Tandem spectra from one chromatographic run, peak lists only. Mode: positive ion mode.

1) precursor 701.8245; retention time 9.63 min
(87.041,58%) (99.079,54%) (108.086,49%)
(117.092,58%) (185.115,93%) (203.057,42%)
(215.147,78%) (293.207,41%) (301.199,71%)
(307.916,68%) (312.682,39%) (380.267,43%)
(384.761,42%) (409.263,48%) (418.274,48%)
(496.332,71%) (505.345,52%) (533.398,41%)
(545.342,43%) (549.359,55%) (563.405,72%)
(616.442,39%) (651.967,49%) (677.452,54%)
(699.162,72%) (699.216,46%) (699.557,100%)
(700.137,43%)

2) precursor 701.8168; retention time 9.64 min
(115.075,9%) (117.089,12%) (152.077,6%)
(215.148,15%) (246.794,6%) (267.177,7%)
(273.180,6%) (323.229,8%) (325.887,6%)
(338.717,6%) (342.221,8%) (381.248,8%)
(417.235,7%) (447.286,11%) (453.791,6%)
(484.044,8%) (495.299,6%) (500.329,6%)
(554.865,8%) (619.384,7%) (638.282,6%)
(648.934,6%) (666.761,6%) (672.753,8%)
(697.998,6%) (699.610,8%) (700.170,8%)
(701.813,100%)

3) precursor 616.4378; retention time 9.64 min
(125.989,16%) (185.945,15%) (212.917,45%)
(225.929,38%) (227.925,45%) (228.912,42%)
(229.924,32%) (232.928,14%) (243.941,14%)
(245.937,53%) (246.920,15%) (247.933,40%)
(254.926,13%) (267.943,25%) (269.933,24%)
(274.930,14%) (285.946,16%) (287.949,46%)
(288.931,15%) (289.942,28%) (309.955,13%)
(311.947,30%) (329.960,22%) (331.953,39%)
(349.966,18%) (351.956,18%) (391.977,20%)
(393.972,43%) (413.970,29%) (415.967,21%)
(455.986,21%) (475.991,36%) (477.990,25%)
(540.006,100%) (558.013,35%) (616.439,63%)

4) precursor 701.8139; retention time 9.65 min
(108.086,8%) (143.084,6%) (157.118,6%)
(175.142,6%) (186.131,9%) (190.901,7%)
(203.054,7%) (207.145,6%) (214.132,7%)
(215.141,6%) (226.168,6%) (249.906,8%)
(272.188,8%) (305.877,8%) (313.193,6%)
(339.893,6%) (343.754,6%) (427.956,7%)
(488.323,12%) (491.313,7%) (516.152,7%)
(521.095,6%) (540.461,6%) (616.915,9%)
(642.116,7%) (679.446,13%) (698.469,7%)
(698.554,7%) (699.208,9%) (699.305,6%)
(699.961,10%) (701.810,100%)

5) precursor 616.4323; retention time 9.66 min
(185.945,19%) (210.914,21%) (212.913,15%)
(225.933,21%) (227.923,58%) (228.907,20%)
(229.922,31%) (243.944,15%) (245.937,37%)
(247.932,36%) (265.944,15%) (267.942,38%)
(269.931,14%) (274.934,27%) (287.953,18%)
(288.934,20%) (289.940,24%) (290.923,19%)
(291.938,21%) (292.918,28%) (309.946,22%)
(311.956,15%) (331.951,22%) (332.933,21%)
(351.958,39%) (391.970,14%) (393.973,46%)
(413.977,35%) (415.959,16%) (455.984,31%)
(457.989,13%) (475.997,34%) (477.987,16%)
(540.003,82%) (558.019,39%) (616.436,100%)

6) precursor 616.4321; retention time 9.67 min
(186.961,9%) (212.917,9%) (225.928,13%)
(227.924,18%) (229.920,17%) (243.943,8%)
(245.937,18%) (246.921,30%) (247.932,11%)
(265.944,8%) (267.938,20%) (269.938,9%)
(274.928,10%) (287.947,19%) (288.929,10%)
(289.944,18%) (309.950,12%) (329.957,15%)
(331.954,15%) (333.948,9%) (349.963,13%)
(351.963,8%) (371.973,9%) (391.977,9%)
(393.976,30%) (413.974,15%) (415.976,9%)
(455.988,10%) (457.985,9%) (475.986,24%)
(477.988,21%) (540.001,39%) (558.016,11%)
(613.962,11%) (614.915,8%) (616.433,100%)

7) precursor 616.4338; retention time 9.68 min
(125.991,25%) (182.971,20%) (204.971,17%)
(212.914,21%) (225.931,65%) (226.918,23%)
(227.924,39%) (229.925,22%) (232.924,20%)
(243.941,35%) (245.936,65%) (246.917,25%)
(247.934,31%) (268.915,17%) (269.937,48%)
(274.930,20%) (285.953,25%) (287.948,36%)
(289.940,47%) (290.926,20%) (311.948,33%)
(331.950,60%) (332.928,16%) (349.963,29%)
(351.956,17%) (371.975,18%) (393.969,86%)
(413.976,51%) (415.975,26%) (455.986,42%)
(457.982,22%) (475.993,40%) (477.986,45%)
(540.003,88%) (558.017,51%) (616.430,100%)

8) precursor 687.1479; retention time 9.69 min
(117.089,59%) (137.108,38%) (166.130,39%)
(176.125,50%) (190.907,42%) (210.814,36%)
(223.088,39%) (224.165,42%) (234.182,41%)
(244.172,38%) (261.908,34%) (292.888,41%)
(360.249,41%) (364.250,65%) (393.196,59%)
(393.273,41%) (403.240,43%) (433.298,35%)
(435.951,39%) (468.303,35%) (555.262,41%)
(563.370,46%) (612.382,46%) (621.353,38%)
(668.132,47%) (671.507,59%) (683.528,39%)
(684.207,34%) (684.359,35%) (684.462,55%)
(684.525,34%) (685.436,100%)

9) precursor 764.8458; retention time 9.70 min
(108.085,72%) (115.073,50%) (137.131,50%)
(139.074,43%) (175.142,100%) (224.169,40%)
(279.154,48%) (283.925,52%) (307.184,58%)
(317.842,48%) (351.220,60%) (351.744,58%)
(371.042,45%) (425.006,53%) (474.998,58%)
(493.280,53%) (526.031,42%) (546.454,47%)
(563.378,68%) (595.440,58%) (595.479,72%)
(700.486,62%) (716.138,50%) (716.498,45%)
(717.982,43%) (733.002,43%) (741.178,48%)
(750.176,47%) (760.738,57%) (761.153,42%)
(761.269,68%) (761.514,97%) (761.810,53%)
(762.580,63%) (762.852,72%) (763.214,45%)

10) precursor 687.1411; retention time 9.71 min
(81.036,11%) (114.962,8%) (166.126,8%)
(166.143,8%) (179.115,9%) (181.051,12%)
(185.124,9%) (208.156,11%) (215.153,16%)
(233.180,11%) (255.236,9%) (267.165,12%)
(295.220,11%) (348.997,8%) (371.235,12%)
(389.254,11%) (389.760,10%) (403.249,13%)
(408.259,8%) (409.268,12%) (427.946,11%)
(447.290,8%) (505.337,15%) (519.471,14%)
(525.360,11%) (533.843,10%) (606.600,10%)
(626.152,12%) (648.914,9%) (669.128,11%)
(674.697,9%) (683.325,8%) (685.147,14%)
(685.321,11%) (685.450,44%) (687.135,100%)

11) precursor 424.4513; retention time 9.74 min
(98.986,5%) (123.115,3%) (124.086,4%)
(125.019,5%) (135.966,3%) (143.011,4%)
(143.082,4%) (154.083,3%) (181.085,5%)
(185.158,4%) (197.135,4%) (200.209,11%)
(228.231,5%) (239.123,3%) (253.148,4%)
(256.252,3%) (260.016,6%) (269.064,3%)
(285.261,3%) (293.141,4%) (298.176,3%)
(339.149,4%) (354.371,3%) (356.144,4%)
(359.211,4%) (363.291,4%) (421.236,4%)
(422.257,4%) (424.449,100%)

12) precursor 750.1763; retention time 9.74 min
(87.044,23%) (117.093,35%) (175.130,15%)
(214.133,20%) (233.175,16%) (250.193,19%)
(290.218,15%) (315.199,13%) (322.221,13%)
(363.216,15%) (395.248,22%) (417.782,16%)
(421.790,15%) (453.286,13%) (489.327,24%)
(522.464,14%) (525.323,16%) (533.902,14%)
(534.379,18%) (554.369,19%) (582.368,17%)
(657.435,17%) (682.467,12%) (735.810,16%)
(746.918,31%) (747.537,35%) (748.082,16%)
(748.470,12%) (748.513,24%) (750.174,100%)

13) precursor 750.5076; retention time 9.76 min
(115.074,11%) (117.088,8%) (175.129,7%)
(215.144,12%) (235.170,9%) (288.696,9%)
(296.865,7%) (305.872,7%) (333.227,8%)
(341.156,6%) (347.200,8%) (390.304,6%)
(412.245,8%) (446.787,5%) (495.323,5%)
(532.027,6%) (641.939,6%) (642.435,6%)
(647.764,6%) (684.384,6%) (694.757,7%)
(743.353,8%) (746.906,7%) (747.558,11%)
(747.994,11%) (748.437,9%) (748.503,19%)
(748.856,18%) (750.509,100%)

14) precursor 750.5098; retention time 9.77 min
(115.075,22%) (117.090,25%) (157.100,10%)
(159.140,12%) (185.118,9%) (196.115,11%)
(204.155,10%) (213.126,8%) (229.103,9%)
(253.842,8%) (292.196,11%) (298.880,9%)
(302.205,11%) (347.200,10%) (349.906,9%)
(358.923,11%) (366.235,12%) (368.311,10%)
(433.786,9%) (443.784,8%) (445.935,8%)
(518.841,9%) (548.831,8%) (685.480,15%)
(686.011,13%) (701.468,11%) (701.807,12%)
(747.183,8%) (747.518,15%) (748.517,17%)
(748.574,8%) (748.638,11%) (748.861,17%)
(750.511,100%)

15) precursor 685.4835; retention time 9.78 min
(137.101,48%) (166.122,69%) (175.135,66%)
(186.126,91%) (190.902,100%) (215.147,85%)
(226.170,55%) (233.175,51%) (244.163,55%)
(273.179,52%) (306.204,49%) (360.240,49%)
(371.237,51%) (406.797,60%) (409.262,71%)
(438.300,52%) (447.314,52%) (473.963,49%)
(499.312,54%) (643.767,49%) (663.610,49%)
(682.157,63%) (682.470,92%)

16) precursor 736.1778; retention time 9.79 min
(86.100,85%) (89.060,72%) (102.099,77%)
(161.091,90%) (189.128,62%) (213.063,77%)
(215.140,75%) (254.143,77%) (303.171,70%)
(305.072,80%) (311.274,57%) (322.717,70%)
(336.184,75%) (347.910,65%) (369.136,60%)
(396.172,85%) (429.274,75%) (467.191,72%)
(470.895,67%) (517.343,60%) (522.340,60%)
(540.994,60%) (553.039,62%) (563.384,60%)
(576.383,62%) (597.395,57%) (618.197,100%)
(619.345,60%) (622.434,80%) (627.927,57%)
(733.368,80%) (733.508,62%) (733.539,70%)
(734.522,90%)

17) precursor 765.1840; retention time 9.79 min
(81.077,11%) (89.058,11%) (111.116,7%)
(130.104,12%) (197.047,8%) (199.143,8%)
(262.092,10%) (265.141,8%) (271.093,8%)
(299.126,9%) (321.730,9%) (336.726,11%)
(364.930,11%) (397.294,11%) (409.252,10%)
(410.314,9%) (424.273,9%) (474.317,8%)
(505.325,10%) (554.368,11%) (555.339,8%)
(571.062,9%) (670.958,9%) (701.809,7%)
(716.506,10%) (722.474,9%) (722.679,15%)
(725.509,9%) (745.511,8%) (761.299,10%)
(761.519,12%) (762.553,13%) (763.173,8%)
(763.417,8%) (765.187,100%)

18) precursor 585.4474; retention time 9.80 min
(121.067,3%) (124.087,3%) (154.979,3%)
(177.111,3%) (182.979,5%) (192.898,3%)
(196.956,4%) (197.037,3%) (207.128,5%)
(213.115,5%) (225.070,3%) (240.089,4%)
(246.918,4%) (246.995,3%) (251.084,3%)
(253.088,3%) (263.953,4%) (267.161,3%)
(275.829,3%) (299.283,3%) (313.023,4%)
(327.229,3%) (328.094,3%) (393.184,3%)
(393.970,4%) (409.387,3%) (417.006,3%)
(455.995,3%) (464.282,4%) (523.867,4%)
(525.285,3%) (544.927,3%) (558.021,4%)
(582.883,4%) (583.244,6%) (585.446,100%)

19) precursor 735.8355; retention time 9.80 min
(81.069,9%) (88.046,9%) (93.031,8%)
(115.076,9%) (117.085,11%) (159.086,9%)
(172.116,8%) (195.155,8%) (215.145,9%)
(249.146,9%) (295.200,10%) (315.190,10%)
(380.239,9%) (380.768,15%) (391.300,9%)
(395.250,9%) (415.206,9%) (417.224,13%)
(438.788,11%) (487.324,10%) (540.366,8%)
(563.380,11%) (678.779,13%) (700.144,10%)
(709.430,10%) (720.966,9%) (728.509,8%)
(733.092,10%) (733.500,39%) (734.027,15%)
(735.831,100%)

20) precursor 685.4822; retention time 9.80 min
(87.043,100%) (108.086,58%) (117.092,76%)
(137.066,61%) (163.104,47%) (175.133,73%)
(195.149,52%) (206.157,68%) (233.178,68%)
(237.159,52%) (239.931,82%) (244.167,61%)
(253.190,50%) (293.868,44%) (363.919,61%)
(411.347,45%) (447.302,86%) (473.272,45%)
(621.418,55%) (652.146,52%) (660.516,47%)
(679.446,50%) (682.137,58%) (683.130,52%)
(683.435,74%) (683.533,63%) (683.661,50%)
(685.485,50%)

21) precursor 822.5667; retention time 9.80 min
(75.043,13%) (173.090,16%) (175.122,16%)
(215.150,26%) (235.168,14%) (277.179,14%)
(289.102,11%) (334.880,15%) (337.719,16%)
(420.988,11%) (431.200,11%) (467.043,11%)
(474.836,11%) (481.302,14%) (496.326,12%)
(499.332,12%) (524.852,13%) (563.398,11%)
(584.404,12%) (595.305,12%) (670.443,12%)
(708.473,12%) (735.514,12%) (737.996,13%)
(745.277,12%) (764.868,14%) (765.186,20%)
(765.859,23%) (769.873,12%) (781.506,10%)
(818.273,12%) (819.591,11%) (819.853,13%)
(820.562,13%) (822.568,100%)

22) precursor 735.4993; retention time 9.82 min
(81.032,5%) (98.071,5%) (99.083,4%)
(101.096,10%) (117.089,6%) (137.102,5%)
(166.128,4%) (173.078,12%) (186.122,9%)
(215.148,4%) (228.154,4%) (233.173,7%)
(259.847,4%) (277.178,6%) (284.868,5%)
(296.859,5%) (344.029,5%) (354.914,4%)
(371.238,4%) (386.250,4%) (407.273,4%)
(446.275,4%) (456.338,4%) (495.294,4%)
(525.822,6%) (731.530,6%) (732.225,5%)
(732.371,7%) (732.549,4%) (732.811,4%)
(733.508,12%) (733.556,6%) (733.865,4%)
(735.495,100%)

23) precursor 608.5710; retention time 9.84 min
(108.085,12%) (124.090,8%) (174.005,7%)
(179.116,8%) (195.096,7%) (214.000,9%)
(228.029,8%) (233.118,7%) (233.156,10%)
(248.167,9%) (261.059,10%) (272.941,7%)
(281.043,8%) (282.280,100%) (283.276,14%)
(283.300,11%) (311.153,8%) (318.201,8%)
(325.157,9%) (352.334,38%) (353.330,15%)
(370.341,11%) (378.216,9%) (406.233,10%)
(507.339,10%) (547.469,11%) (580.574,31%)
(581.578,8%) (588.530,8%) (590.580,11%)
(605.175,8%) (605.415,30%) (606.434,17%)
(606.584,25%) (606.659,8%) (608.571,43%)

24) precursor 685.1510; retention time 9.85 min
(175.136,40%) (188.904,37%) (190.907,58%)
(217.104,43%) (237.157,44%) (244.160,40%)
(248.163,42%) (273.173,35%) (389.256,37%)
(390.305,35%) (464.811,36%) (467.345,47%)
(496.346,40%) (545.863,33%) (566.050,54%)
(594.548,42%) (671.443,43%) (679.477,41%)
(680.070,53%) (680.254,36%) (681.453,68%)
(682.206,41%) (682.473,41%) (682.539,100%)
(683.540,41%) (685.150,68%)

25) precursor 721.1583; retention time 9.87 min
(87.084,6%) (99.080,7%) (117.093,10%)
(159.137,5%) (179.116,7%) (186.125,6%)
(198.995,6%) (216.149,6%) (217.103,9%)
(273.198,6%) (274.171,6%) (302.213,8%)
(313.884,6%) (367.298,6%) (383.136,6%)
(411.202,6%) (420.270,6%) (438.285,6%)
(485.850,6%) (497.818,7%) (551.304,6%)
(580.099,5%) (583.606,6%) (621.394,6%)
(692.731,7%) (716.285,6%) (716.967,7%)
(717.944,6%) (718.086,7%) (718.513,18%)
(718.714,8%) (719.011,15%) (719.171,20%)
(719.420,6%) (719.502,15%) (721.159,100%)

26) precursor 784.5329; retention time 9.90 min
(108.087,26%) (117.093,9%) (118.096,14%)
(133.084,7%) (166.125,9%) (175.132,17%)
(229.044,7%) (244.162,9%) (285.853,7%)
(297.128,7%) (313.218,8%) (335.184,9%)
(380.750,9%) (434.969,7%) (440.293,9%)
(445.375,9%) (460.793,8%) (485.292,7%)
(497.839,9%) (604.816,12%) (619.417,12%)
(621.410,7%) (642.997,7%) (710.171,11%)
(736.501,7%) (763.876,7%) (769.714,9%)
(780.880,7%) (781.488,9%) (781.688,10%)
(781.744,9%) (781.880,12%) (782.076,14%)
(782.531,18%) (782.869,11%) (784.540,100%)

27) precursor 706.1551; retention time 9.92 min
(108.084,9%) (118.956,9%) (137.107,12%)
(157.118,13%) (195.068,13%) (264.165,11%)
(272.183,10%) (325.213,13%) (327.213,15%)
(351.228,11%) (352.223,10%) (364.258,10%)
(366.002,15%) (373.245,10%) (381.258,9%)
(395.366,9%) (493.656,9%) (505.349,10%)
(507.351,9%) (513.016,10%) (537.405,12%)
(539.042,10%) (553.859,9%) (612.912,9%)
(613.408,12%) (648.776,10%) (686.817,16%)
(702.791,13%) (702.987,13%) (703.511,25%)
(703.571,20%) (704.484,16%) (706.154,100%)

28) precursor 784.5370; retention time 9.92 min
(99.078,10%) (120.109,9%) (124.045,7%)
(130.099,8%) (138.066,8%) (166.123,7%)
(175.135,10%) (195.806,12%) (215.144,8%)
(217.103,8%) (226.211,8%) (229.160,10%)
(234.035,9%) (244.171,10%) (247.202,10%)
(258.889,7%) (270.146,9%) (341.145,10%)
(342.256,9%) (354.940,12%) (360.237,9%)
(402.758,10%) (415.178,9%) (447.281,7%)
(558.469,8%) (583.395,7%) (604.901,8%)
(641.417,9%) (667.987,7%) (735.841,8%)
(768.035,10%) (780.844,8%) (781.766,13%)
(782.043,16%) (782.529,17%) (784.534,100%)

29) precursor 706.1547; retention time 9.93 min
(101.097,21%) (115.075,15%) (117.092,17%)
(137.106,11%) (172.074,11%) (173.078,20%)
(175.131,23%) (176.790,12%) (215.149,12%)
(233.176,15%) (235.160,12%) (292.874,16%)
(311.150,12%) (351.177,11%) (351.891,18%)
(381.229,11%) (409.775,12%) (424.035,14%)
(453.059,14%) (454.983,12%) (474.810,14%)
(487.323,12%) (493.658,13%) (553.362,12%)
(571.995,11%) (636.304,12%) (664.444,18%)
(680.472,18%) (702.475,13%) (702.983,13%)
(703.037,14%) (703.555,15%) (704.179,12%)
(704.505,24%) (706.145,100%)

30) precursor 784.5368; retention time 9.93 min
(157.120,7%) (216.163,7%) (249.817,9%)
(301.208,10%) (331.147,7%) (413.132,7%)
(421.053,6%) (433.311,7%) (470.265,7%)
(529.374,11%) (543.370,7%) (576.850,7%)
(641.438,7%) (708.965,8%) (720.333,7%)
(735.497,11%) (737.641,15%) (738.004,9%)
(746.160,7%) (768.277,10%) (780.538,9%)
(780.631,8%) (780.822,13%) (781.365,8%)
(781.478,7%) (782.543,9%) (782.881,7%)
(784.534,100%)

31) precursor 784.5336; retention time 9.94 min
(124.087,7%) (223.091,6%) (254.174,9%)
(277.145,6%) (311.138,6%) (323.231,5%)
(325.876,7%) (393.950,9%) (394.866,6%)
(447.029,5%) (485.317,7%) (526.373,7%)
(545.373,5%) (556.344,6%) (564.386,9%)
(644.383,6%) (687.137,6%) (696.961,6%)
(740.490,5%) (753.056,7%) (767.622,6%)
(776.880,7%) (781.606,7%) (781.923,7%)
(782.027,6%) (782.556,20%) (782.777,7%)
(782.869,7%) (784.534,100%)

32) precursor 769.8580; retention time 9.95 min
(108.085,14%) (115.064,11%) (195.147,14%)
(237.162,14%) (252.201,19%) (301.002,10%)
(315.881,13%) (319.233,10%) (344.894,12%)
(353.232,13%) (377.166,11%) (399.307,15%)
(463.192,10%) (487.347,11%) (511.371,10%)
(512.336,10%) (672.032,12%) (678.944,14%)
(682.018,10%) (727.152,10%) (743.777,11%)
(758.927,10%) (767.534,61%) (767.772,50%)
(767.931,24%) (768.028,44%) (768.129,11%)
(768.224,22%) (769.854,100%)

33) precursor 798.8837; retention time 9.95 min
(123.046,41%) (151.137,43%) (175.131,62%)
(177.094,36%) (181.130,42%) (186.129,48%)
(231.135,45%) (264.179,36%) (267.177,48%)
(278.979,49%) (302.206,41%) (325.225,43%)
(400.279,35%) (495.311,36%) (496.338,35%)
(512.361,57%) (517.246,35%) (532.015,46%)
(532.380,45%) (555.368,42%) (562.473,39%)
(595.012,39%) (630.426,41%) (713.474,38%)
(739.481,43%) (741.455,51%) (795.279,42%)
(795.542,42%) (795.673,43%) (796.357,38%)
(796.554,100%) (796.693,39%) (796.807,61%)
(797.050,71%) (797.291,75%) (797.356,36%)

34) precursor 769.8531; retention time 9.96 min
(101.072,6%) (140.080,6%) (173.078,12%)
(239.041,5%) (273.181,6%) (281.857,5%)
(309.190,5%) (325.215,9%) (363.911,6%)
(380.741,6%) (390.254,8%) (424.197,6%)
(430.988,6%) (438.290,5%) (464.310,6%)
(471.334,6%) (487.301,6%) (721.816,6%)
(723.170,6%) (739.544,6%) (750.458,7%)
(756.513,6%) (762.526,6%) (765.384,6%)
(765.749,5%) (766.191,6%) (766.768,7%)
(767.206,7%) (767.526,21%) (767.776,36%)
(767.855,8%) (768.034,27%) (768.166,7%)
(768.215,6%) (768.292,13%) (769.853,100%)

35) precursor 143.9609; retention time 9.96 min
(74.939,4%) (101.117,6%) (114.963,7%)
(116.973,6%) (121.966,63%) (122.963,4%)
(126.967,4%) (131.961,100%)

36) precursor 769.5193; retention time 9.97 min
(95.086,9%) (101.102,12%) (177.114,9%)
(186.132,9%) (206.145,11%) (209.098,9%)
(261.833,9%) (291.220,8%) (293.194,11%)
(306.174,8%) (311.683,11%) (380.756,9%)
(389.769,13%) (391.233,9%) (414.184,11%)
(438.279,11%) (458.809,10%) (481.402,9%)
(524.367,8%) (603.888,9%) (634.390,12%)
(659.119,12%) (690.509,10%) (711.382,14%)
(720.528,8%) (721.569,13%) (740.523,11%)
(749.040,14%) (767.537,27%) (767.786,100%)
(767.861,24%) (769.522,78%)

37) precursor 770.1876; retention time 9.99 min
(233.178,11%) (237.161,9%) (287.059,9%)
(300.205,11%) (344.220,13%) (360.251,9%)
(389.264,11%) (394.279,14%) (418.348,9%)
(464.194,11%) (472.318,12%) (476.282,8%)
(518.839,11%) (583.378,11%) (603.482,10%)
(662.936,8%) (687.128,11%) (720.826,10%)
(721.162,26%) (728.956,12%) (735.850,9%)
(739.883,8%) (755.176,13%) (762.868,9%)
(767.313,9%) (767.424,8%) (767.506,31%)
(767.598,11%) (767.783,21%) (767.869,15%)
(768.029,40%) (768.221,15%) (768.276,40%)
(768.526,36%) (768.611,12%) (770.193,100%)

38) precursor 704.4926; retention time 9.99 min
(116.991,100%) (135.003,85%) (175.140,64%)
(186.118,72%) (195.803,67%) (217.107,80%)
(247.841,82%) (277.219,67%) (302.204,82%)
(322.955,85%) (390.304,80%) (396.921,74%)
(447.295,100%) (493.327,67%) (495.318,67%)
(531.276,67%) (532.359,82%) (534.453,69%)
(655.186,67%) (662.364,69%) (682.958,90%)

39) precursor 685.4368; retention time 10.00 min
(81.070,2%) (82.942,2%) (108.073,4%)
(159.095,3%) (166.127,3%) (175.035,3%)
(195.149,3%) (280.973,2%) (306.200,3%)
(339.157,3%) (357.149,3%) (366.157,3%)
(385.708,2%) (400.224,3%) (409.259,2%)
(413.119,2%) (430.270,3%) (443.032,2%)
(479.311,2%) (496.257,2%) (518.274,2%)
(565.372,2%) (571.043,3%) (622.367,3%)
(635.599,3%) (649.039,3%) (666.293,3%)
(670.465,3%) (681.782,3%) (681.992,2%)
(682.382,3%) (682.587,4%) (682.789,3%)
(683.409,2%) (683.527,3%) (685.437,100%)

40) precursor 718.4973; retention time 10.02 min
(87.043,11%) (123.080,10%) (167.091,12%)
(233.049,10%) (245.996,11%) (251.124,15%)
(285.849,11%) (320.879,10%) (325.214,10%)
(418.285,11%) (439.206,12%) (465.359,10%)
(496.827,17%) (551.326,16%) (576.384,17%)
(607.396,14%) (633.915,10%) (639.225,11%)
(663.458,20%) (664.462,15%) (680.965,12%)
(682.202,18%) (682.464,11%) (715.821,18%)
(716.507,12%) (716.549,17%) (716.812,15%)
(718.503,100%)
